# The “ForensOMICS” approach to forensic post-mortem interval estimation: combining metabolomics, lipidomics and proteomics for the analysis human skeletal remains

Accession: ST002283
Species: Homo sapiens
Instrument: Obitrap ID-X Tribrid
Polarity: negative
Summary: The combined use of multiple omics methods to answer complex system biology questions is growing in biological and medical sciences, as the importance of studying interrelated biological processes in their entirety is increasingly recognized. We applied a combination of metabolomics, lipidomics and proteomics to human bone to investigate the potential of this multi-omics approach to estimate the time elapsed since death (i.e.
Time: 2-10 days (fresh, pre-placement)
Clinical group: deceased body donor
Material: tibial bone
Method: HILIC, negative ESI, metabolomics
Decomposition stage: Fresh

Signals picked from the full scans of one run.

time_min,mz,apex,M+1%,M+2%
7.46,862.530,1.0e5,53,43
7.46,979.555,8.3e4,51,-
7.46,866.535,7.0e4,-,-
7.46,981.621,4.6e4,-,-
7.47,934.530,2.5e5,46,14
7.47,1049.783,7.9e4,81,-
7.47,1070.504,6.1e4,-,-
7.47,918.551,5.1e4,71,-
7.47,828.562,4.9e4,-,-
7.47,923.579,4.8e4,-,-
7.47,744.550,4.2e4,-,-
7.48,856.536,8.7e4,-,-
7.48,864.662,7.0e4,-,-
7.48,847.589,6.8e4,54,-
7.48,930.517,4.4e4,-,-
7.48,1136.846,4.2e4,-,-
7.49,1002.516,1.0e5,96,-
7.49,1008.534,9.2e4,54,-
7.49,727.534,6.7e4,61,-
7.49,875.570,5.8e4,-,-
7.49,1005.756,5.5e4,-,-
7.50,922.576,8.1e4,-,-
7.51,473.398,2.2e5,29,-
7.51,952.699,1.3e5,-,-
7.51,749.517,7.8e4,-,-
7.51,531.371,5.5e4,-,-
7.52,917.705,1.7e5,66,-
7.52,968.743,1.5e5,-,-
7.52,799.607,8.1e4,-,-
7.53,796.560,4.5e4,-,-
7.54,971.714,2.1e5,70,-
7.54,977.721,2.1e5,78,-
7.55,777.545,2.5e5,-,-
7.55,807.560,2.0e5,53,-
7.55,795.632,1.4e5,51,-
7.55,1003.740,1.4e5,79,-
7.55,995.768,1.2e5,51,-
7.55,810.611,5.1e4,-,-
7.55,956.701,4.5e4,-,-
7.55,745.529,4.4e4,-,-
